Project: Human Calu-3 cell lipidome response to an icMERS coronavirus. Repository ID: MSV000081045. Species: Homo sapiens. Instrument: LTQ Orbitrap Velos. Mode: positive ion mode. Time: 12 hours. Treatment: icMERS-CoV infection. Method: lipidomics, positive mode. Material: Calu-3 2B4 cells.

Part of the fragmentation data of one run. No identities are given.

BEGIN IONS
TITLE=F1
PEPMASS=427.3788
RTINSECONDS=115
111.0417 15
128.9984 16
185.1198 6
269.2831 100
287.2191 22
315.3110 23
351.0029 4
409.1779 8
410.2309 10
END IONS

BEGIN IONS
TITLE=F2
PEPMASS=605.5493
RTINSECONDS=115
149.0822 29
163.1945 35
247.1750 26
265.2812 100
267.3122 34
321.3565 28
335.1122 31
341.4140 35
459.3593 60
477.0450 28
516.9712 29
520.5809 44
526.3163 36
531.3777 32
534.7059 26
545.8907 62
546.4935 33
549.5956 70
560.6375 27
565.1148 33
587.1755 32
588.0688 91
END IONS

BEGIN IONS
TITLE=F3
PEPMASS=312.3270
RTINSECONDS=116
122.9544 9
128.9387 5
156.1176 7
169.1235 8
175.0124 8
226.9963 18
233.0616 10
237.1126 12
242.1525 5
248.9858 14
254.1066 5
255.2903 6
267.1407 11
268.2976 9
271.1459 46
271.9291 16
294.2049 89
295.1607 98
295.9469 16
312.3292 100
END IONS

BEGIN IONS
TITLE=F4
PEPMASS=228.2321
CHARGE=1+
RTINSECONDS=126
104.9815 5
111.1352 8
121.0064 9
130.0683 8
146.1437 8
156.0591 19
168.0614 33
186.1047 8
187.0661 28
192.1332 22
193.1365 11
198.0531 5
199.2041 12
210.1948 49
211.1632 100
END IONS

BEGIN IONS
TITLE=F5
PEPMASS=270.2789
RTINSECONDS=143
97.1301 11
123.0006 5
136.9955 6
142.0244 9
153.1028 8
179.1045 5
184.9226 13
192.0798 6
198.1652 7
207.0880 20
223.1752 5
224.1239 8
226.0944 9
228.1706 13
234.2526 7
238.0023 5
252.1990 100
253.2076 42
END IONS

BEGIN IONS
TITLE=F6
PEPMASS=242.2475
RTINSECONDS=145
95.0901 4
119.1091 7
128.0284 8
135.1034 5
158.1786 15
162.9612 7
166.0707 5
169.2059 5
180.1857 5
182.0617 10
184.0266 16
199.2312 26
200.2380 29
201.0658 42
206.2185 23
207.0353 9
214.1446 6
218.9154 11
224.0763 61
225.1577 100
END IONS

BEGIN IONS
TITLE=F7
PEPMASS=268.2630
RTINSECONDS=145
128.1282 4
135.0694 4
177.2101 6
198.1763 7
225.2857 7
233.2686 64
251.2540 100
END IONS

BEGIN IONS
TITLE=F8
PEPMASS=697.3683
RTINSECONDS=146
323.3787 81
326.0941 13
340.1828 14
357.3892 8
390.8621 11
494.8957 10
503.2947 11
511.8198 22
512.5251 13
518.9501 15
564.2494 8
573.1930 8
577.0691 22
577.9337 11
636.5197 16
637.1399 14
638.8063 8
640.0102 14
653.1320 8
675.9328 20
678.7393 58
680.3107 100
END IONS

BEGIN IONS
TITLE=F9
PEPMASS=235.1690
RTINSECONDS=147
109.1170 11
130.9473 5
137.0833 6
147.1719 13
157.0143 14
165.0863 7
175.1277 14
175.8322 6
177.1328 13
179.0741 15
193.0464 28
199.1704 6
217.1049 100
217.9926 10
END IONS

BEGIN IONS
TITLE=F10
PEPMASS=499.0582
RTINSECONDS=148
122.9516 12
353.1120 7
358.9719 20
366.0562 30
381.1965 8
385.4253 11
394.0880 11
414.9581 17
418.9332 9
422.9091 29
435.1578 8
438.9616 100
441.2411 9
445.0257 11
455.0321 27
456.8879 22
463.0843 29
465.8024 18
472.9254 26
480.9975 100
481.8294 18
490.2706 12
END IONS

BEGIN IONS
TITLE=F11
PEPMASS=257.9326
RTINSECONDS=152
97.1201 5
100.1222 5
116.0763 8
171.1568 5
187.0560 6
198.0913 49
199.8627 15
210.1804 19
213.0614 17
216.8668 100
217.7763 17
222.1399 7
223.1797 9
224.2537 5
225.0860 9
228.0916 12
234.9774 26
235.9891 20
239.2251 54
240.2328 60
241.1514 62
241.9330 9
END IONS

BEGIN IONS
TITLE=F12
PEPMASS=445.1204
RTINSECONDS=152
341.1776 10
426.9935 10
428.0049 11
429.1075 100
436.7992 7
END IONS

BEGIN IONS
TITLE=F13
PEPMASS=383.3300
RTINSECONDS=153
161.0403 16
165.0605 13
177.1481 9
208.1339 16
209.1250 10
219.1245 18
234.1288 10
247.2427 51
275.0872 11
284.9142 17
303.3695 19
311.1268 11
320.9047 10
323.2935 11
326.1688 17
327.2541 66
338.9608 29
343.1590 9
346.9781 12
347.9268 14
365.1603 100
365.9807 45
END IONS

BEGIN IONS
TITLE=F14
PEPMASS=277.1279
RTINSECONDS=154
99.0120 13
121.1605 7
133.0754 6
147.9890 10
148.9901 16
151.0842 13
156.9870 6
173.0809 6
181.1057 10
185.0656 7
194.1380 8
203.0673 61
205.9305 8
217.1279 19
219.2500 12
233.1076 16
236.9147 16
241.2422 33
242.1465 35
249.1576 8
259.1504 100
260.0222 25
END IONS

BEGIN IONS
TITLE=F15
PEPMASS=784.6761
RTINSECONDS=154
208.0318 9
313.1483 13
331.1921 22
459.3675 15
563.4684 16
587.2047 9
599.5011 40
634.8514 10
644.9399 33
666.8051 35
667.9486 12
684.8195 25
686.7976 24
711.7556 9
716.3019 34
720.6394 54
740.1392 45
741.0242 12
749.4628 11
753.5749 21
766.8323 100
767.6198 72
END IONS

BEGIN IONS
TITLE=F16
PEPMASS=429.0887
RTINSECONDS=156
128.9803 7
175.0715 6
269.2990 12
270.2824 13
271.2947 7
318.9733 82
319.9850 8
341.1024 100
341.9073 8
343.0758 8
345.0219 13
353.0470 8
358.9062 30
367.8432 8
373.0366 12
385.0609 10
386.2695 7
405.7396 9
411.2245 52
411.9133 7
412.9476 9
420.9897 17
END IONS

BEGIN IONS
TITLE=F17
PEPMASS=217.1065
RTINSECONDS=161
129.0053 9
155.1017 60
157.0038 9
158.0345 5
172.9788 47
174.1353 5
176.0018 100
176.8143 7
193.8885 8
199.0889 55
END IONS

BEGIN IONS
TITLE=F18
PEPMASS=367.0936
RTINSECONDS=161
113.9274 5
159.9896 100
208.0982 17
232.0478 5
335.1424 18
END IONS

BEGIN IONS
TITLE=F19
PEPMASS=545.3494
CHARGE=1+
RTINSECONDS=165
307.1277 10
371.1578 8
395.4629 13
400.0128 6
411.0399 23
425.1407 7
439.3253 8
441.2280 6
447.1306 29
471.3159 7
483.4330 11
485.3110 5
487.2232 6
501.3904 6
509.3020 6
510.2027 6
518.9353 7
522.9205 6
526.2349 7
527.4634 100
528.2698 28
536.7090 61
END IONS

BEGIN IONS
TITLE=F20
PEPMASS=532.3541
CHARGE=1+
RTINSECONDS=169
319.1098 17
375.1725 100
376.1758 17
431.2349 29
432.2384 6
END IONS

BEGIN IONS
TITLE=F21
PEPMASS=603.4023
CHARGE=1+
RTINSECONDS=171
545.3824 100
585.3417 12
586.3105 5
END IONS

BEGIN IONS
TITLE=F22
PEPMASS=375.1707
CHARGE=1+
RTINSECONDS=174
263.0471 45
319.1096 100
375.1725 58
END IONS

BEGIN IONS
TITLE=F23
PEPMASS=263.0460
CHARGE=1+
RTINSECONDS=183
95.0168 5
108.9912 6
123.1520 8
127.0465 6
133.0852 5
135.0346 9
149.1280 17
151.1322 7
163.0998 9
165.2068 5
189.2339 17
201.2487 6
203.1214 9
207.1947 6
217.2509 15
221.1766 6
227.2727 7
231.1171 5
235.2121 14
244.2043 13
245.2046 100
246.1761 11
END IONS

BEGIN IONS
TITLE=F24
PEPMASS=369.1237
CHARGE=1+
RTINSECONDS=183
91.0540 4
116.0330 5
116.0705 8
160.0427 38
161.0464 23
162.0386 100
176.0704 9
202.0326 7
203.0814 7
208.0968 7
217.0644 11
218.0677 10
219.0592 44
220.0437 4
221.0460 5
222.0372 16
234.0581 5
236.0527 8
319.0915 5
336.1094 6
337.1026 29
END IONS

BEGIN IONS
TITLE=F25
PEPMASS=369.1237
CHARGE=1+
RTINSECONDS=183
159.9476 26
160.9664 19
161.9690 100
208.0186 17
209.0270 4
210.0977 4
234.1214 7
337.1441 20
END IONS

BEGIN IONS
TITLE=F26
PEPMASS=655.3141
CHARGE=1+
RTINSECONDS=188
181.0265 7
283.1098 8
313.1205 23
369.1832 41
487.1291 10
543.1916 96
599.2540 100
655.3163 33
END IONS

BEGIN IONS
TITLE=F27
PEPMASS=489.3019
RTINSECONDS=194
376.1968 8
377.1935 14
432.3386 30
433.2563 100
471.3654 4
END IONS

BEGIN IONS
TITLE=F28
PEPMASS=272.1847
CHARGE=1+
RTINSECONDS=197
104.9919 11
111.0437 4
123.0414 5
124.0464 3
125.0213 4
167.1072 6
185.1765 4
195.1370 5
197.0779 10
198.0816 21
255.1237 7
255.1674 6
272.1813 100
END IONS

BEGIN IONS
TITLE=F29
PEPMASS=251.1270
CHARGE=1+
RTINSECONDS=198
149.0598 71
193.0836 30
205.1224 100
233.1172 67
251.1251 71
END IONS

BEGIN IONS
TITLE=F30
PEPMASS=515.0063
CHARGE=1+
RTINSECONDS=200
104.9922 32
186.9954 100
268.9986 50
END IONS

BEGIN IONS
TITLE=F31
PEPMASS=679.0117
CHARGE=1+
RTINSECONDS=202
256.1847 37
269.1718 38
401.4164 35
419.0302 55
465.3843 40
486.5045 79
492.2055 49
505.3801 37
515.0759 33
546.6738 34
555.4595 28
562.4719 29
597.1917 61
600.8186 49
603.6551 29
605.4435 38
621.5170 100
635.0172 76
656.9999 44
660.4018 68
661.3961 53
662.4533 29
END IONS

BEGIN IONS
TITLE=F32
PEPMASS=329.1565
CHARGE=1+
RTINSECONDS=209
95.0791 4
122.9416 10
136.9575 21
174.9425 7
176.9532 8
181.0534 15
183.0457 10
195.0713 21
197.0542 27
237.1379 5
251.0112 31
252.9803 62
255.1592 100
269.1225 4
271.1839 5
284.1875 11
285.0279 4
311.2882 12
312.1360 6
END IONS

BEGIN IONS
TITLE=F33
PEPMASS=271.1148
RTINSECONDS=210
83.1077 8
101.0218 5
113.0536 8
122.9601 21
125.0096 11
135.8706 6
137.0988 29
140.1145 9
169.1053 6
170.9437 7
193.1123 5
197.0993 100
209.2282 5
211.2523 9
215.1097 6
235.9374 5
240.0875 6
253.2715 39
254.2096 34
254.8737 4
END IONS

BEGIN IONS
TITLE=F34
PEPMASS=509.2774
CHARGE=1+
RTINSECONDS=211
263.0455 21
269.0155 27
328.8332 23
331.1467 28
366.7740 29
370.0729 23
380.3951 40
424.1683 41
445.1643 33
446.1094 23
448.1330 28
450.9453 36
453.3508 90
454.1989 32
463.2956 21
466.7753 33
470.2001 20
476.8906 46
490.8222 100
491.8539 65
494.9435 27
500.1320 42
END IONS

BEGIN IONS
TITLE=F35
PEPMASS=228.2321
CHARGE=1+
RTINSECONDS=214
58.0021 6
85.0734 6
86.0748 10
88.0721 15
105.0807 11
116.1586 8
135.0455 10
138.0111 16
139.0942 18
154.9013 17
169.1196 22
170.1219 64
171.1689 27
175.1950 13
186.2167 19
187.0738 6
191.1789 5
192.1650 8
197.1688 8
209.1142 5
210.2424 100
211.1436 69
END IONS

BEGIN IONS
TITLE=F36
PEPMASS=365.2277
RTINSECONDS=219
136.1587 6
212.1009 15
251.7997 27
261.2265 5
264.7788 6
268.0160 15
277.9433 5
281.2349 5
284.6985 7
301.1767 5
307.3095 9
308.0116 5
321.7810 11
323.0080 22
329.3731 5
343.9399 7
347.2460 100
347.9610 15
END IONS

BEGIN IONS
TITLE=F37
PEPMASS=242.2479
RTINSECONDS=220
85.1022 7
99.0089 6
102.0803 5
105.0684 5
111.0932 5
122.9710 5
135.9100 6
151.0896 5
155.1441 5
166.9873 5
183.1438 7
188.1621 7
196.1530 6
197.9741 8
201.0466 9
210.7745 10
215.0125 6
223.1320 8
224.1386 48
225.1500 100
END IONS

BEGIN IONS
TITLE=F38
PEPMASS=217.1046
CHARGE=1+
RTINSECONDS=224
155.0385 41
157.9569 18
159.0807 5
172.1037 5
173.0310 64
173.9277 4
176.0257 5
199.1959 100
END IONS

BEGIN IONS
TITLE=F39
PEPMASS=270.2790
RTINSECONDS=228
136.0618 41
137.0653 12
138.0626 4
138.0685 4
180.1750 16
253.1649 2
253.2279 13
270.2792 100
END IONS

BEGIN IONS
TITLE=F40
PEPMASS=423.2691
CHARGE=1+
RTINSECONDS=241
123.1640 11
179.1305 19
181.0938 14
211.1424 10
231.0964 13
237.1666 21
241.1801 14
269.2164 10
277.2763 20
283.1095 12
329.1925 37
345.3830 12
347.3406 30
349.3400 16
363.2332 40
365.1992 88
381.7850 12
387.1055 26
405.3552 100
406.2745 31
414.2622 21
414.8662 17
END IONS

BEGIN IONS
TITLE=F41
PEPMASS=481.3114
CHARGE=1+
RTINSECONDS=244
123.1249 14
141.0588 5
156.9845 19
181.1469 6
215.2135 6
295.2595 5
353.2585 13
369.3113 41
387.3528 53
393.2807 4
397.2742 5
405.2146 44
422.0153 7
423.3185 28
463.2667 36
464.5302 37
472.9808 100
476.5584 8
END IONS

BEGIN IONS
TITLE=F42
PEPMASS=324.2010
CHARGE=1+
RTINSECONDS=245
123.0445 51
128.8882 52
140.1444 81
150.0551 73
163.1453 48
237.9028 45
267.1193 84
267.9574 55
277.7505 46
304.0764 46
305.0070 53
306.2516 100
311.7243 53
318.3097 57
END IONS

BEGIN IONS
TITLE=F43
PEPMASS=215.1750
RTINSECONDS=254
74.0730 43
95.1260 11
97.0709 100
99.0571 6
109.1054 5
112.0714 6
115.9792 4
121.1041 13
123.0519 63
137.1436 12
138.1138 26
155.0880 17
156.1337 34
157.1814 8
159.0696 8
168.1964 15
179.1617 6
180.2094 7
181.2062 15
187.2344 13
197.1287 34
198.0783 13
END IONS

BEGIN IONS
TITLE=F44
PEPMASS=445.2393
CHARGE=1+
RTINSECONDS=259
123.0590 8
136.9760 14
139.0524 6
181.1413 32
183.0802 12
195.0476 73
197.0611 9
237.1248 13
239.1821 13
253.1187 66
255.1965 12
297.2314 6
311.2065 28
313.1756 63
327.2444 7
371.2352 100
385.3043 32
428.3632 5
429.1729 32
END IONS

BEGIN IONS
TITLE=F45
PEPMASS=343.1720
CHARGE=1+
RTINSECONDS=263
123.0303 15
136.9776 13
139.0595 5
181.1154 17
183.0499 8
195.0525 23
197.1024 19
211.0926 14
237.2061 6
255.1290 100
269.0851 29
325.3442 10
END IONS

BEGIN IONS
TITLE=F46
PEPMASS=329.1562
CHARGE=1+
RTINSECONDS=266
122.9267 13
136.9693 24
137.9629 5
139.0476 6
181.0058 17
183.0026 26
195.0275 24
197.0584 56
211.0464 4
239.0399 6
251.0417 5
253.1084 6
255.0883 100
269.1119 14
311.2238 7
END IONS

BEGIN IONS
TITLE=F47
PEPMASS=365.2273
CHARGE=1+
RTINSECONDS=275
117.9652 9
146.8659 10
174.1490 100
277.1769 34
307.1528 53
308.3668 10
347.1819 25
END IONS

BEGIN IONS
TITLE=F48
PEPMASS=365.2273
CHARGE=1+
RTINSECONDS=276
149.0368 13
153.0517 9
171.1567 10
195.1398 9
208.1170 10
221.1261 15
226.2174 8
237.2254 10
251.1264 10
259.2449 11
277.2683 64
289.2956 22
305.2467 45
307.2335 65
308.2683 9
309.3629 13
319.3077 12
321.2088 13
323.3908 14
329.3877 11
347.1848 100
348.2598 37
END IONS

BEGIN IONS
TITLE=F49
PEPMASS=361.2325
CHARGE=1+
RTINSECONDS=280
147.0616 8
163.0872 13
175.1108 10
195.1924 13
215.2286 12
228.2586 10
233.1057 10
243.1383 9
250.1986 9
269.2591 13
273.2017 15
297.1491 20
298.2993 11
301.1283 12
315.3182 21
316.2620 25
317.0740 14
326.3020 14
329.3417 24
333.3189 19
343.2126 100
344.2704 31
END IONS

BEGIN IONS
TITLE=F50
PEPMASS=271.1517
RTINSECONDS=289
121.0618 8
122.9810 24
131.0532 20
136.9371 10
137.9934 13
138.9452 46
163.1105 9
165.0565 8
170.0513 8
181.1386 20
182.9969 37
197.1126 37
199.1195 19
211.0683 15
213.0698 9
225.0744 18
227.2023 9
235.0498 15
239.1432 31
243.2438 14
253.1452 100
254.1744 18
END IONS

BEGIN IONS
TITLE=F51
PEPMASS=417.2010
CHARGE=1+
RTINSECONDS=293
112.9812 8
173.1953 9
174.9426 12
183.2296 14
195.1102 8
211.0710 9
255.1336 13
285.1074 11
300.2402 9
301.2724 8
326.3105 13
329.2386 33
340.7675 17
343.1495 20
354.9435 12
357.0216 19
359.1621 19
371.2851 9
381.1425 8
382.0326 27
399.1687 100
400.0910 20
END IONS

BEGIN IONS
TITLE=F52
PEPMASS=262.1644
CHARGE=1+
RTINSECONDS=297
57.0042 8
113.1094 25
127.1005 8
133.0920 8
141.0932 18
149.0937 14
157.1611 10
162.2018 14
178.0819 11
185.1806 27
198.1949 17
199.1238 10
201.1110 10
203.2252 14
205.1682 11
217.2475 13
218.0835 16
227.1635 93
234.2596 38
235.0590 11
244.0755 100
245.1973 100
END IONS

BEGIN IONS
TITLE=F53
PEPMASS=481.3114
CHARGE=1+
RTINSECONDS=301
97.0648 62
97.9440 36
99.0437 79
123.0396 28
123.0795 100
157.0856 62
157.1224 53
201.1024 35
215.1305 39
244.8351 32
264.9481 34
272.7273 33
347.1513 32
347.7083 33
349.7824 37
END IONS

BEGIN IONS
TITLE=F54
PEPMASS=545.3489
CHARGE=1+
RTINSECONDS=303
195.1270 18
295.2566 33
349.1923 13
353.2793 38
367.3369 31
407.3878 30
411.2528 35
413.2480 20
429.4568 15
457.2941 16
461.2868 23
469.2221 17
471.3895 23
485.1601 48
501.0488 42
502.9464 13
511.9007 17
518.6129 12
522.9631 14
527.2899 100
528.3192 46
536.4808 81
END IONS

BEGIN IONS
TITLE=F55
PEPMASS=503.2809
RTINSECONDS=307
137.0045 7
181.0214 19
194.9997 62
197.0516 9
235.1214 12
239.0617 15
253.0997 90
255.0826 14
297.1866 18
311.1533 76
313.1267 16
325.2981 10
355.1551 8
365.2809 13
369.2177 55
371.1930 56
383.2454 14
411.3444 7
429.2822 100
443.2931 70
485.1508 13
486.1212 11
END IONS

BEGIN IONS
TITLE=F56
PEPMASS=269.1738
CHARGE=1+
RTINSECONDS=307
95.0853 10
105.0333 14
109.1010 22
121.1012 7
123.0804 7
123.1169 32
138.1276 11
139.0753 11
151.1486 5
153.0909 8
163.1483 17
165.1639 31
167.0699 6
180.1017 8
181.1588 7
191.1432 6
195.1001 11
205.1583 9
209.1538 40
233.1538 11
251.1632 14
269.1703 100
END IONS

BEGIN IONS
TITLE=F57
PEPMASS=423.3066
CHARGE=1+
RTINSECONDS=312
157.1148 5
213.1576 5
215.0900 18
253.1249 5
265.3235 4
329.1567 15
335.2413 5
347.2099 100
349.3468 5
363.1107 13
365.2183 47
378.4036 8
405.3600 25
406.3145 5
415.0929 5
END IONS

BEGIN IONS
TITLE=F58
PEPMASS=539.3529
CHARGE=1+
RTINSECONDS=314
122.9410 15
137.0117 5
157.0890 11
179.0175 4
181.0707 21
215.0334 50
409.3384 6
427.3626 9
445.2485 51
463.2830 100
479.2745 7
481.2938 31
521.2791 10
522.2625 8
END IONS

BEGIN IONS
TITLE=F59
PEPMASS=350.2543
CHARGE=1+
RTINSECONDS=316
193.0412 4
215.1723 9
220.1463 9
224.1161 8
245.1144 4
249.2175 6
250.1731 9
251.2252 9
264.2500 5
276.3194 6
287.2185 15
290.3031 8
292.1726 97
293.1685 25
306.3175 6
308.2751 8
315.2872 7
321.9058 4
332.2115 100
333.2487 27
335.2698 4
END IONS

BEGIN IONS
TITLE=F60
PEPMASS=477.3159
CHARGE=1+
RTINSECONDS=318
122.9898 16
139.0347 16
156.9967 17
207.1209 16
211.1463 17
251.0764 24
309.3290 23
365.4323 24
372.0151 18
378.3010 52
383.2541 50
389.1709 19
401.2136 59
417.3438 38
418.6754 38
419.3471 73
421.3546 17
445.4886 17
446.9141 17
459.3473 100
460.3551 59
468.6662 19
END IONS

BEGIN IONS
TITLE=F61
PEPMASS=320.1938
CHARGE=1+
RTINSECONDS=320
97.0881 10
99.0431 4
112.9581 6
123.0906 7
127.0136 9
138.9798 5
157.0557 4
167.1047 10
185.0628 14
195.1255 7
227.0562 11
237.0663 25
245.0490 24
246.2156 10
264.0275 8
267.1471 7
285.1046 29
301.3133 4
302.2296 40
303.1345 100
END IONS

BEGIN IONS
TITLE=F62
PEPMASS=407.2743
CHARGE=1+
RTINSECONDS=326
249.1849 5
251.1839 5
267.1379 8
292.2321 12
304.2248 36
305.1301 100
306.1067 5
307.1319 5
313.2310 4
319.2212 8
320.2531 8
323.2675 7
331.3222 6
347.1519 9
349.2788 16
351.2067 6
362.2162 5
371.2631 4
372.3427 5
389.2460 56
390.2935 22
398.8433 7
END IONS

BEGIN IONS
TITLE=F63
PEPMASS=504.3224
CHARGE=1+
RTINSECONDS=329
100.1118 5
171.1497 12
375.1721 39
376.1755 100
431.2346 14
432.2375 74
445.3019 4
488.3011 30
END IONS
